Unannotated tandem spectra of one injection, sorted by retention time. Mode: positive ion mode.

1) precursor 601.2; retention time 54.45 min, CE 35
308.1:371 333.1:280 333.9:196 365.8:55 439.9:94 440.7:56 455.3:61 473.1:336 482.3:73 495.4:468 496.2:999 498.1:77 512.0:69 524.2:61 530.2:50 583.3:74 584.2:590 585.0:47

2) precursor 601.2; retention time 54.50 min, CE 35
179.1:446 277.1:144 308.1:293 333.2:461 334.1:320 336.1:139 352.9:114 473.2:999 496.2:511 532.3:153 553.6:309 558.2:267 559.7:161 569.3:237 583.3:491 584.2:855 585.1:211 593.5:232

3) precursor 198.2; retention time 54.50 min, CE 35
68.9:436 72.0:232 78.9:268 80.9:517 82.9:923 85.9:198 92.9:438 94.9:439 96.9:999 99.9:326 106.9:510 109.1:194 111.0:374 113.9:327 121.0:559 125.0:231 128.0:314 180.1:442

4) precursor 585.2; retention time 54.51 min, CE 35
255.0:72 277.2:30 299.1:28 309.2:216 317.1:999 318.1:353 335.4:32 393.3:25 411.2:23 427.4:26 455.2:52 456.2:53 479.1:592 480.0:367 480.8:24 532.1:25 567.5:40 576.4:43

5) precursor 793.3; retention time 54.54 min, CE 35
475.0:20 581.3:10 599.2:202 631.2:227 761.2:999 761.8:18

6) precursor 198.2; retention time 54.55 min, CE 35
68.8:563 71.9:246 78.8:247 80.9:607 82.9:855 85.9:252 92.9:542 94.9:511 97.0:999 99.9:333 106.9:596 111.0:310 114.0:414 121.0:689 124.9:212 128.0:297 156.0:204 180.1:456

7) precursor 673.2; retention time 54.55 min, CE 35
284.2:98 339.6:78 427.3:114 441.3:96 454.0:127 504.3:99 509.4:112 531.7:88 532.3:92 578.0:117 590.8:170 591.5:234 596.9:110 629.4:209 641.2:686 655.1:999 656.4:237 660.4:130

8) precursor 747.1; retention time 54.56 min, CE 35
273.2:366 315.2:391 381.1:603 442.1:784 510.1:682 608.9:472 660.2:392 687.5:999 690.6:577 698.0:814 703.5:265 715.0:603 719.0:444 723.8:625 729.2:603

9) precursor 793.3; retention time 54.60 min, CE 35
345.0:24 475.1:37 599.3:182 631.1:305 631.8:10 729.0:12 760.7:75 761.3:999 771.0:24 775.4:20

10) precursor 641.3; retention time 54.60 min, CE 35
212.9:176 271.5:289 279.2:177 299.1:223 306.8:361 317.3:839 335.1:872 461.1:241 479.3:181 499.5:262 554.9:220 556.9:260 581.3:522 594.8:217 605.2:739 609.3:438 623.1:999 625.2:412

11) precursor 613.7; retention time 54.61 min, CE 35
206.1:423 284.2:528 290.2:667 343.3:843 393.4:404 451.1:494 455.2:450 475.9:442 483.2:383 484.2:927 525.1:748 567.0:666 577.2:342 581.8:490 589.1:507 595.1:326 595.9:685 596.5:999

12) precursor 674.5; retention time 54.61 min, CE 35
210.3:118 229.5:203 314.3:180 388.0:513 426.3:147 435.2:212 503.1:422 526.6:207 543.1:291 577.1:199 584.2:143 585.6:146 611.4:229 638.2:274 642.2:999 653.6:600 656.2:978 656.8:432

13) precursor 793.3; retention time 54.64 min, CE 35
475.1:18 599.2:123 630.2:10 631.2:211 749.3:12 757.0:22 761.3:999 774.9:21

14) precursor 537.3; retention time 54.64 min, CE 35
255.9:597 269.5:345 296.6:456 298.8:317 314.1:598 327.1:410 414.3:403 424.1:340 431.3:353 452.3:644 454.5:917 487.7:290 491.3:920 496.8:302 500.9:590 518.8:999 519.8:302 528.3:625

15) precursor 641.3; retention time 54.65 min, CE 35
201.1:230 307.2:352 317.1:574 335.2:933 409.2:310 441.7:170 497.2:195 563.1:535 579.3:283 590.3:348 594.9:308 600.6:291 605.2:534 609.4:826 612.2:348 618.3:780 623.2:999 624.1:729

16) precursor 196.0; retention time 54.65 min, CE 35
94.9:107 108.0:99 113.8:50 119.0:122 125.9:51 135.0:48 137.1:62 138.0:61 139.0:196 150.0:154 151.9:135 154.3:175 154.9:999 168.0:161 175.4:212 178.1:652 179.2:58 184.0:82

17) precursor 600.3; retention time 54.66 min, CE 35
178.9:680 272.1:82 275.3:82 290.9:44 293.2:156 308.1:999 332.8:39 351.0:77 368.2:222 453.3:396 471.3:325 477.2:45 479.2:63 525.1:124 554.6:67 564.7:39 580.7:65 582.2:227

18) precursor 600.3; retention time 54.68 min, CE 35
179.0:904 228.5:55 232.9:85 239.1:49 245.2:52 275.2:196 291.1:107 293.2:177 308.0:999 368.2:384 453.3:756 471.3:283 509.8:56 525.4:135 553.8:50 555.0:52 582.2:501 586.3:72

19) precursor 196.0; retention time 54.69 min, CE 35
90.9:36 94.7:54 126.1:42 134.0:145 137.2:40 138.0:187 139.0:383 148.1:45 149.8:38 152.1:61 154.9:999 161.1:48 166.1:54 168.1:206 175.4:108 178.1:629 179.0:81 187.6:69

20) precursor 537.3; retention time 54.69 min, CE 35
164.7:170 202.2:444 231.0:159 298.2:168 320.9:228 375.1:107 419.2:115 428.7:184 438.8:201 441.6:201 471.4:124 475.1:210 493.2:399 499.8:362 509.2:228 513.0:436 519.2:999 537.3:153

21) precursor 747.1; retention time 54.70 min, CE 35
274.8:157 398.8:196 429.1:307 460.0:159 461.0:139 530.8:346 547.8:396 575.8:263 584.2:297 614.3:187 621.5:428 651.1:140 692.5:312 705.4:333 709.0:999 714.9:612 719.2:168 729.1:482

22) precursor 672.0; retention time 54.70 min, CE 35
348.1:262 361.2:176 429.2:289 444.8:232 460.1:362 548.8:190 587.6:232 590.6:608 591.6:287 609.8:506 612.2:467 612.9:429 635.0:480 639.1:999 640.2:477 653.0:302 655.9:369 662.8:760

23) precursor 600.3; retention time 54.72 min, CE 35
179.0:450 233.1:33 275.3:144 289.9:110 293.2:285 308.1:999 333.1:43 368.0:201 378.1:51 425.9:34 453.3:864 454.4:63 459.3:87 471.1:444 519.9:43 525.4:66 556.4:73 582.3:316

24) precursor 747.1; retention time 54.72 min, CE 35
384.3:114 509.1:171 589.1:270 591.2:190 599.0:381 614.4:148 644.0:217 646.2:419 660.4:201 666.3:459 678.9:466 700.6:547 702.5:317 703.5:238 711.0:343 714.9:320 716.6:137 729.0:999

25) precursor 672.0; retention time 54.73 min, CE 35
295.8:241 449.0:257 455.1:211 483.0:210 510.1:187 555.6:180 569.0:348 580.1:251 612.0:225 613.5:186 631.8:852 635.9:938 639.0:303 640.3:486 644.6:210 648.5:414 653.3:999 654.3:455

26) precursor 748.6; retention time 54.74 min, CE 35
321.3:192 323.9:144 329.1:269 542.0:250 552.2:378 556.4:451 560.7:300 586.2:213 629.1:182 681.3:234 686.4:192 723.8:568 730.0:999 732.1:624 739.8:463

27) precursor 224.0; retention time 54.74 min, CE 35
128.1:14 140.1:27 147.0:16 164.0:16 178.1:47 182.8:999 193.1:17 200.8:70 203.1:14 206.0:82 207.1:120 207.9:96

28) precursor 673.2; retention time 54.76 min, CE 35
383.1:117 493.2:194 494.3:127 511.3:135 529.3:117 535.2:197 546.8:110 575.3:184 578.1:179 586.9:150 597.5:222 613.1:204 625.2:162 637.1:204 641.4:300 655.1:999 655.9:123 656.6:137

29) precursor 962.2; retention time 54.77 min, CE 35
750.2:603 800.7:206 883.6:497 911.0:588 936.1:498 943.0:814 944.3:999

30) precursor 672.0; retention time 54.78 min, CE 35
227.1:175 259.2:203 335.4:273 353.3:511 474.3:167 514.7:197 556.5:222 586.2:186 590.7:409 597.3:294 625.5:349 626.5:205 639.1:519 640.3:999 644.3:227 653.4:515 654.0:354 662.7:664

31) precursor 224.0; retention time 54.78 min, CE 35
80.8:15 95.8:17 107.8:19 163.8:37 167.9:13 174.9:13 178.1:30 180.0:25 182.9:999 192.9:14 196.0:19 200.8:78 203.2:13 206.0:219 207.1:97 208.0:80 209.9:18 215.6:21

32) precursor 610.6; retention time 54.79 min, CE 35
255.2:285 344.3:590 354.9:314 420.2:353 486.3:621 489.5:224 492.3:151 512.1:196 525.0:174 529.2:355 566.3:322 574.5:381 581.7:599 591.0:188 592.2:210 593.6:587 595.9:999 600.8:322

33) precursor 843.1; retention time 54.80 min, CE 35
343.1:511 475.0:386 579.5:979 687.5:463 688.9:340 700.9:397 721.5:999 727.4:333 784.2:349 807.2:551 824.2:752 825.3:517

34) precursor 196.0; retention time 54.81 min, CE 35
94.8:36 97.5:26 126.0:37 134.0:53 136.0:26 136.9:31 138.0:125 138.9:222 140.3:41 150.1:86 151.1:40 154.9:999 166.2:58 168.0:109 175.3:25 178.0:318 184.3:50 186.9:28

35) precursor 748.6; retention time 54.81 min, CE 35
341.4:142 431.6:312 504.5:141 595.2:234 601.7:210 622.2:265 672.0:999 687.0:335 695.1:536 702.4:654 704.4:346 705.4:159

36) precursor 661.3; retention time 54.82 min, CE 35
308.1:48 401.8:31 482.0:54 506.3:56 508.6:56 538.1:999 571.4:35 599.3:79 602.2:34 607.8:29 611.1:85 615.5:41 616.9:32 617.6:27 628.7:104 629.4:78 643.1:472 661.5:56

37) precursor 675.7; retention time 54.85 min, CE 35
323.2:108 352.3:68 410.3:156 413.3:44 428.3:51 463.4:72 492.3:49 495.3:57 513.6:47 520.2:50 590.1:40 615.3:77 621.2:64 630.8:136 643.2:999 644.3:69 657.1:449 657.9:207

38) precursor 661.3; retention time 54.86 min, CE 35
315.3:14 325.2:55 339.3:15 423.3:16 499.3:41 506.1:109 510.1:19 538.0:999 542.9:54 564.9:23 596.6:13 611.1:47 617.3:38 629.1:185 631.4:24 633.2:34 643.2:488 644.8:75

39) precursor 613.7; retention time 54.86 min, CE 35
308.3:445 346.9:457 377.3:278 397.4:559 404.5:445 419.3:210 431.9:495 441.2:268 458.1:561 496.4:298 515.5:344 538.9:236 567.1:286 572.9:220 594.8:969 595.7:335 596.5:192 604.1:999

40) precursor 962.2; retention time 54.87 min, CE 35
443.3:89 707.2:232 717.4:240 948.4:999

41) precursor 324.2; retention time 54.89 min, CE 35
212.0:36 268.1:999 306.2:12

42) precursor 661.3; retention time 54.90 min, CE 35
356.9:13 385.1:24 487.4:13 490.4:11 496.3:19 498.3:12 499.4:15 506.2:23 510.2:28 513.4:11 538.1:999 542.0:24 629.1:158 637.6:18 641.2:18 643.2:215 661.2:12

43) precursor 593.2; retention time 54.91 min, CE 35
282.8:282 345.0:211 371.3:184 427.1:471 429.4:158 430.8:253 433.3:292 453.2:322 498.0:119 521.7:170 540.5:127 546.2:220 548.2:121 549.2:166 551.9:297 561.1:132 575.5:999 576.2:474

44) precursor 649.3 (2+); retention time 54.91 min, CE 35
243.1:12 270.9:11 472.3:21 552.3:19 573.0:12 580.5:14 599.2:208 617.2:290 631.2:999

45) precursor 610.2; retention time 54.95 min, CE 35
262.9:140 283.2:999 324.8:122 326.4:105 355.0:113 364.3:374 412.8:356 413.5:116 428.9:104 430.6:515 496.1:118 538.1:94 551.2:136 563.7:266 591.4:661 592.3:639 593.3:478 610.5:204

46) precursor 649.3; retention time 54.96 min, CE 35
486.8:12 526.2:10 573.2:15 599.1:231 617.2:231 619.7:12 630.6:65 631.2:999

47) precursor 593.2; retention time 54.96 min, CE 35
254.9:133 305.3:67 398.8:237 404.3:220 405.3:197 418.2:268 425.3:180 430.7:152 460.0:118 469.3:67 471.1:312 493.4:101 496.6:116 508.3:110 552.0:66 556.8:198 561.1:140 575.2:999

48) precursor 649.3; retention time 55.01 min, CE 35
599.2:268 616.6:51 617.3:167 631.1:999 631.8:11

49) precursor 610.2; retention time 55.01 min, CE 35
176.9:104 205.6:61 255.3:99 267.0:102 283.1:999 300.8:157 306.8:50 324.9:108 344.2:54 362.4:89 413.3:245 424.3:39 430.6:373 497.3:57 545.8:66 591.8:165 592.6:503 593.2:92

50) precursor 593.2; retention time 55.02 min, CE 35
287.1:178 305.3:283 309.4:92 328.1:154 329.3:170 412.3:206 416.3:261 431.0:90 436.4:154 493.8:269 511.7:922 536.9:100 557.1:275 561.2:158 563.4:140 565.3:92 569.8:92 575.2:999

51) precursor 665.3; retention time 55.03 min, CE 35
257.1:28 259.1:35 275.3:24 301.1:257 319.1:392 328.9:34 337.1:433 559.1:18 597.4:35 608.4:23 612.2:23 615.1:210 616.8:24 629.1:999 633.2:181 638.1:22 647.0:701 648.1:25

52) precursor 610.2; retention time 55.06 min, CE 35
177.0:108 196.7:34 255.0:81 283.1:404 288.9:40 293.1:50 300.8:182 306.8:95 324.8:141 355.2:83 395.2:75 412.7:166 430.5:161 529.0:45 566.4:49 591.5:49 592.5:999 593.5:44

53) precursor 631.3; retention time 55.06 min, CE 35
287.1:12 525.1:25 581.2:11 599.2:999 609.3:10 613.2:15

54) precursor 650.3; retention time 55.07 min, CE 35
299.5:13 304.2:11 407.2:12 588.1:15 599.4:37 600.2:185 618.2:216 632.2:999

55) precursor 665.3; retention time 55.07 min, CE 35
217.2:28 255.1:34 259.1:47 283.1:32 301.0:315 319.2:599 320.4:26 337.0:697 564.7:43 593.9:24 597.2:36 602.0:26 614.7:112 615.3:86 629.1:999 633.3:120 647.1:633 656.3:35

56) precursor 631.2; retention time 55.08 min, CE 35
516.0:12 525.1:11 599.2:999 613.1:19

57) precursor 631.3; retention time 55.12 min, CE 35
525.2:13 599.2:999 613.0:23

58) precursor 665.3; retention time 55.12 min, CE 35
259.0:56 301.1:476 319.2:547 329.3:47 335.2:43 337.1:626 346.0:35 480.2:27 508.4:67 575.1:45 605.2:38 615.3:169 621.2:39 629.1:999 633.3:213 646.8:227 647.4:614 656.2:75

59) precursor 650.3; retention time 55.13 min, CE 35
298.4:11 303.1:15 337.6:20 390.4:10 599.5:52 600.2:223 612.9:17 617.3:24 618.1:165 631.6:91 632.2:999

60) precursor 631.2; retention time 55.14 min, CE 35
287.2:13 525.0:19 599.2:999 613.1:16

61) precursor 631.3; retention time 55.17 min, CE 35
287.3:13 510.1:12 592.4:11 599.3:999

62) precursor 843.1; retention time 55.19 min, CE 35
259.1:261 328.3:261 517.4:405 556.8:171 653.1:999 680.2:295 681.0:710 684.3:168 729.0:720 750.7:319 768.9:856 806.7:352 817.5:349 820.8:159 824.8:901 842.7:442

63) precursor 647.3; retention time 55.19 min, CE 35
243.0:23 285.3:49 301.0:54 303.2:176 313.1:50 345.1:56 347.0:25 366.2:20 474.7:18 506.4:31 519.1:23 524.0:40 579.0:18 587.4:27 593.6:27 609.1:28 615.3:999 629.2:126

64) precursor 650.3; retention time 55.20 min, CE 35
259.0:14 309.0:19 411.3:11 434.4:11 488.2:24 492.4:16 495.2:13 527.0:11 564.7:10 575.1:12 592.8:15 600.2:230 618.2:214 619.2:17 620.5:15 631.4:15 632.1:999 632.9:27

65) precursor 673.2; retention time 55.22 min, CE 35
383.0:255 495.3:135 511.2:274 524.9:252 529.4:149 552.4:136 591.3:270 597.2:143 614.9:190 629.5:396 641.1:999 641.8:201 644.9:235 653.6:201 654.4:532 655.3:876 664.4:313 673.3:144

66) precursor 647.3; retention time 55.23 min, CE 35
285.0:57 289.3:20 303.2:89 319.2:14 345.0:53 347.2:22 398.6:16 467.1:30 485.2:31 512.0:17 524.2:95 571.2:73 583.4:23 597.3:77 601.7:15 615.2:999 629.2:162 637.8:13

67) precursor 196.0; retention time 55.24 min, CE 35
72.0:41 88.9:50 95.0:73 110.1:42 134.0:51 135.8:44 138.1:153 139.0:394 150.1:120 151.9:70 154.8:999 166.4:45 167.1:40 168.2:42 175.3:215 178.0:389 178.9:62 184.2:210

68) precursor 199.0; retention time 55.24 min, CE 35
68.9:461 80.9:310 82.9:599 83.8:196 86.0:245 92.9:332 94.9:497 97.0:773 99.9:271 106.9:365 111.0:528 114.0:335 120.9:384 124.9:222 128.0:207 157.7:999 180.3:239 180.9:504

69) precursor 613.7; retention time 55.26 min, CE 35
282.3:183 354.9:162 408.3:122 435.7:141 472.1:305 479.9:140 483.8:299 516.4:184 517.4:100 525.2:112 551.2:152 565.0:188 577.7:122 578.3:151 579.0:249 588.8:184 595.1:999 596.1:441

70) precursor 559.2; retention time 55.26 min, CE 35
173.2:60 186.9:107 211.1:138 224.8:84 245.0:78 293.1:268 295.0:94 303.2:104 311.1:146 321.2:810 339.1:999 415.0:86 437.2:122 443.2:132 453.1:115 455.2:151 513.3:78 523.5:67

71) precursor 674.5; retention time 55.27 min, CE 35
234.3:283 468.7:384 502.8:225 523.4:284 527.6:338 548.6:248 576.6:211 580.1:536 584.9:597 599.9:311 627.5:259 636.2:999 638.2:322 642.2:780 644.2:322 655.6:423 656.4:881 674.7:270

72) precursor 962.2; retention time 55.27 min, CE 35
637.4:376 645.9:999 834.5:300 872.3:226 926.2:675 944.3:687

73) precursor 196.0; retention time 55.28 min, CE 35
109.9:48 123.0:34 133.9:83 135.9:139 137.3:71 138.2:98 139.0:256 140.0:70 149.2:49 149.9:84 152.0:143 154.7:999 168.0:118 173.1:44 175.2:255 178.0:587 179.2:66 184.2:79

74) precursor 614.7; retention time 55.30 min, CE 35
285.4:154 298.9:133 315.2:184 347.2:999 462.6:144 466.1:124 485.0:118 494.2:234 509.0:639 532.8:111 553.8:245 571.1:231 578.4:101 586.4:168 596.4:411 597.2:579 598.9:195 605.1:221

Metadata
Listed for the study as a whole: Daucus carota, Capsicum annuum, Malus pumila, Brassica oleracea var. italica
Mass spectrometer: LTQ-FT (Thermo Fisher Scientific)
Run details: tissue: fruit; organism: Cucurbita maxima; isolate: KDRI2022_SE62_KP014
Dataset: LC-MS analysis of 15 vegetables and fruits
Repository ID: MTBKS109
